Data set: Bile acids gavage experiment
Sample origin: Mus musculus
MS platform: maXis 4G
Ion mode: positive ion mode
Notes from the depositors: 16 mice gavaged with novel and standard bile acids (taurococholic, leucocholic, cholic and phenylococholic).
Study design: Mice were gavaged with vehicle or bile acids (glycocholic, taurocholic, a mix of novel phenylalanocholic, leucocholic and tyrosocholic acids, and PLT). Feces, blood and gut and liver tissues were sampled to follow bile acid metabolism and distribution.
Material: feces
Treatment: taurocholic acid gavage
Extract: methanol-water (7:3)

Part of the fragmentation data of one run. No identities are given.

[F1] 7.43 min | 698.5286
strong (>30%): 345.2373 346.2708
medium (5-30%): 184.0719 186.0786 323.2507 347.2702 375.2451 376.2540
weak (<5%): 151.0787 204.0831

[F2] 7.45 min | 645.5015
strong (>30%): 345.2364 346.2723
medium (5-30%): 133.0856 168.0444 209.0818 323.1389 341.2072 343.2368 347.2119 347.2754

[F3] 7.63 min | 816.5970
strong (>30%): 184.0738 355.2553
medium (5-30%): 185.0789 273.1808 356.2630 373.2774 374.2947 629.5344 727.5253 764.5757

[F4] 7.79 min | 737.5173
strong (>30%): 184.0727 377.2633 378.2696 379.2716
medium (5-30%): 245.2270 263.2410 380.2774 383.2076 383.2435 384.2423

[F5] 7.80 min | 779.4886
strong (>30%): 184.0749 425.2129
medium (5-30%): 365.1885 426.2154 427.2115
weak (<5%): 86.1041 89.0679 163.1379 187.1398 366.1875

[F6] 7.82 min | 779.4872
strong (>30%): 184.0747 425.2130
medium (5-30%): 133.0877 137.0584 146.9866 147.1021 365.2065 423.2687 426.2205 576.4973

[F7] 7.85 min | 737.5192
strong (>30%): 377.2653 378.2664 379.2699
medium (5-30%): 184.0751 245.2237 263.2343 337.2684 380.2755 411.2020 413.1963

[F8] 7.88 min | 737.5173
strong (>30%): 184.0737 263.2384 377.2635 378.2665 379.2709
medium (5-30%): 245.2245 380.2789 383.2459 411.2031 413.2008

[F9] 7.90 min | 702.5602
strong (>30%): 184.0746 348.2852 377.2644
medium (5-30%): 349.2888 378.2711
weak (<5%): 185.0785

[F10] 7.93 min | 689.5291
strong (>30%): 335.2547 377.2663
medium (5-30%): 135.0059 336.2601 378.2667 469.3632
weak (<5%): 123.0867 241.0366 335.1631 343.2603

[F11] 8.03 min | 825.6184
strong (>30%): 471.3418
medium (5-30%): 184.0746 205.1649 263.2319 377.2640 469.3193 472.3450 473.3258 473.3595 547.0723

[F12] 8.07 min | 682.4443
strong (>30%): 165.0922
medium (5-30%): 129.1021 141.0212 159.0290 166.0944 205.1235 331.2164 383.1465 429.3699 469.3624
